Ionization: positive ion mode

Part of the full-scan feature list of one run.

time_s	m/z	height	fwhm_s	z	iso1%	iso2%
456	782.851	3.2e3	2	-	-	-
456	428.173	2.7e3	4	-	-	-
456	417.199	2.7e3	4	-	-	-
456	851.558	2.7e3	3	-	-	-
456	249.185	2.6e3	3	-	-	-
456	728.526	2.4e3	2	-	-	-
456	118.064	1.5e4	22	-	-	-
456	429.156	3.4e3	5	1	32	42
457	484.436	6.1e3	2	1	33	-
457	358.275	3.0e3	7	-	-	-
457	510.448	5.3e3	3	1	32	-
458	425.286	1.0e4	3	1	23	-
458	415.234	5.0e3	3	1	26	-
458	229.142	4.3e3	2	-	-	-
458	352.179	4.3e3	5	-	-	-
459	539.231	5.5e3	3	1	35	-
459	343.787	4.8e3	47	-	-	-
459	229.139	4.5e3	11	-	-	-
459	633.523	3.5e3	5	1	41	-
459	174.127	4.0e3	4	-	-	-
459	751.410	3.2e3	2	-	-	-
459	220.023	2.6e3	39	-	-	-
459	384.307	2.5e3	1	-	-	-
460	369.209	8.2e3	2	-	-	-
460	515.359	3.3e3	91	-	-	-
460	110.071	2.6e3	2	-	-	-
460	189.114	2.5e3	3	-	-	-
460	343.286	1.1e4	13	-	-	-
460	182.961	5.4e3	83	-	-	-
460	149.081	4.5e3	80	-	-	-
460	389.177	3.5e3	2	-	-	-
460	506.495	3.3e3	7	-	-	-
460	236.073	2.5e3	4	-	-	-
460	375.226	6.0e3	3	-	-	-
461	387.182	1.3e4	5	1	19	-
461	744.593	5.0e3	22	-	-	-
462	834.594	1.6e4	3	-	-	-
462	725.830	1.5e4	2	-	-	-
462	741.536	1.2e4	3	-	-	-
462	790.547	1.1e4	4	1	34	-
